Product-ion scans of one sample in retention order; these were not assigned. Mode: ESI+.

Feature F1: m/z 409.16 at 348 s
-----
62.14 = 7%
128.89 = 8%
165.02 = 7%
165.06 = 6%
168.98 = 7%
173.14 = 5%
175.14 = 7%
204.32 = 8%
216.17 = 7%
238.99 = 6%
240.99 = 6%
274.59 = 9%
281.07 = 6%
289.10 = 15%
307.16 = 9%
308.94 = 5%
320.06 = 7%
321.20 = 7%
329.19 = 6%
331.81 = 7%
334.85 = 7%
341.23 = 7%
352.88 = 7%
370.89 = 8%
374.33 = 6%
390.85 = 7%
409.16 = 100%
409.45 = 8%
-----

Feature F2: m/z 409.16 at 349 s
-----
62.59 = 4%
81.83 = 4%
87.70 = 4%
105.08 = 4%
106.07 = 4%
143.02 = 5%
150.23 = 4%
150.37 = 4%
164.99 = 4%
167.06 = 5%
190.01 = 5%
221.94 = 5%
224.91 = 4%
225.62 = 4%
228.87 = 4%
287.03 = 4%
288.86 = 4%
289.10 = 4%
293.91 = 4%
308.92 = 4%
338.98 = 4%
346.82 = 4%
355.77 = 4%
369.38 = 5%
376.15 = 4%
408.90 = 5%
409.16 = 100%
409.22 = 6%
-----

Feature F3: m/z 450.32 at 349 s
-----
106.55 = 35%
121.10 = 51%
129.07 = 37%
131.08 = 58%
133.11 = 41%
135.11 = 57%
137.13 = 34%
143.08 = 47%
147.12 = 37%
149.13 = 34%
157.10 = 75%
158.08 = 52%
175.14 = 56%
185.14 = 47%
189.16 = 57%
196.54 = 39%
215.14 = 55%
215.18 = 57%
217.16 = 37%
229.15 = 45%
255.21 = 44%
321.25 = 51%
322.25 = 38%
330.88 = 39%
339.27 = 47%
414.30 = 100%
415.31 = 42%
432.76 = 37%
-----

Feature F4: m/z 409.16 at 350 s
-----
79.08 = 4%
98.97 = 4%
105.07 = 6%
107.01 = 4%
112.52 = 4%
119.09 = 4%
124.99 = 5%
128.53 = 4%
139.31 = 4%
166.24 = 4%
194.91 = 4%
197.90 = 4%
203.03 = 4%
214.01 = 4%
216.97 = 4%
227.06 = 4%
237.02 = 4%
242.92 = 4%
280.66 = 4%
284.87 = 4%
289.11 = 11%
295.13 = 4%
326.82 = 4%
342.25 = 4%
368.89 = 5%
403.23 = 5%
403.54 = 4%
409.16 = 100%
-----

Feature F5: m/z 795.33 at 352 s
-----
55.30 = 7%
153.08 = 5%
180.40 = 5%
201.17 = 5%
217.84 = 5%
244.97 = 7%
251.11 = 6%
251.89 = 6%
285.06 = 5%
290.10 = 6%
290.19 = 6%
304.98 = 5%
323.18 = 6%
385.91 = 5%
405.19 = 5%
407.90 = 5%
409.16 = 100%
410.16 = 41%
410.38 = 4%
411.17 = 14%
411.57 = 5%
412.18 = 6%
491.06 = 4%
538.79 = 6%
641.74 = 4%
655.19 = 5%
704.65 = 8%
775.03 = 5%
-----

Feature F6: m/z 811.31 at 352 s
-----
157.05 = 8%
187.10 = 6%
212.23 = 7%
304.18 = 9%
307.00 = 9%
409.17 = 15%
410.18 = 9%
425.14 = 100%
425.22 = 12%
425.36 = 9%
426.12 = 8%
426.15 = 22%
426.65 = 5%
427.09 = 16%
427.15 = 11%
429.70 = 6%
439.12 = 9%
443.46 = 11%
492.75 = 10%
566.77 = 9%
602.08 = 8%
615.75 = 7%
626.56 = 5%
661.01 = 6%
676.70 = 13%
721.27 = 8%
754.94 = 9%
798.66 = 7%
-----

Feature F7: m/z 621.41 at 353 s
-----
49.44 = 13%
123.04 = 20%
169.01 = 25%
171.54 = 32%
194.62 = 24%
269.15 = 16%
306.61 = 16%
310.04 = 14%
312.35 = 18%
390.24 = 23%
393.85 = 21%
404.81 = 28%
407.30 = 23%
409.16 = 56%
409.22 = 18%
410.14 = 18%
410.17 = 23%
414.83 = 16%
431.00 = 22%
438.35 = 23%
439.78 = 23%
440.77 = 20%
465.83 = 26%
505.93 = 19%
526.82 = 26%
619.78 = 16%
621.25 = 18%
621.42 = 100%
-----

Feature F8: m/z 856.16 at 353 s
-----
143.91 = 7%
311.15 = 18%
311.26 = 5%
411.17 = 11%
433.76 = 12%
434.98 = 6%
469.99 = 100%
470.99 = 10%
472.01 = 16%
472.06 = 10%
473.00 = 13%
473.06 = 14%
488.00 = 8%
545.25 = 17%
575.20 = 6%
598.35 = 23%
647.04 = 7%
691.71 = 14%
729.62 = 16%
760.78 = 11%
775.13 = 11%
838.65 = 13%
-----

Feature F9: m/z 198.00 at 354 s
-----
47.05 = 24%
57.97 = 27%
58.97 = 25%
74.25 = 22%
76.06 = 24%
76.48 = 19%
78.99 = 33%
82.88 = 27%
91.06 = 22%
103.70 = 24%
105.16 = 24%
119.08 = 28%
120.95 = 49%
127.96 = 33%
136.94 = 21%
138.95 = 48%
140.96 = 28%
150.87 = 28%
151.44 = 21%
152.96 = 30%
156.96 = 100%
174.97 = 48%
175.98 = 24%
176.99 = 61%
178.90 = 21%
192.71 = 19%
192.98 = 28%
193.00 = 27%
-----

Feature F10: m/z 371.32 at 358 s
-----
103.62 = 14%
103.76 = 8%
103.79 = 9%
112.52 = 15%
117.59 = 14%
120.30 = 18%
148.66 = 17%
161.51 = 16%
198.07 = 17%
198.96 = 13%
224.89 = 5%
228.07 = 20%
228.86 = 12%
232.85 = 8%
257.75 = 10%
260.91 = 14%
266.91 = 15%
268.26 = 100%
268.33 = 7%
269.26 = 16%
270.53 = 7%
270.76 = 3%
272.06 = 5%
303.93 = 9%
318.86 = 14%
324.04 = 8%
354.88 = 13%
362.81 = 12%
-----

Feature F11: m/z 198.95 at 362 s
-----
57.91 = 20%
70.09 = 6%
80.23 = 23%
105.94 = 24%
107.00 = 26%
109.25 = 19%
111.73 = 12%
119.53 = 9%
120.95 = 17%
122.95 = 35%
124.32 = 5%
135.95 = 17%
138.95 = 23%
140.06 = 19%
140.95 = 13%
145.01 = 23%
156.96 = 100%
157.96 = 13%
158.97 = 17%
159.97 = 29%
165.06 = 22%
168.95 = 12%
174.97 = 37%
175.00 = 13%
175.34 = 8%
176.98 = 24%
180.98 = 18%
185.09 = 20%
-----

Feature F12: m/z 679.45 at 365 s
-----
157.09 = 22%
179.07 = 17%
235.13 = 17%
292.19 = 19%
293.17 = 10%
295.12 = 12%
295.24 = 13%
313.13 = 15%
345.88 = 17%
360.89 = 12%
390.25 = 10%
400.88 = 17%
410.17 = 12%
412.84 = 18%
423.15 = 18%
424.15 = 15%
425.16 = 12%
476.86 = 10%
499.14 = 11%
510.85 = 12%
525.11 = 14%
568.76 = 15%
585.10 = 18%
632.41 = 14%
660.31 = 12%
677.37 = 12%
679.45 = 100%
679.60 = 17%
-----

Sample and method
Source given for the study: Actinomyces
Acquired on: maXis
Dataset: ICBG Stuffs Upload
Tags: proteomics
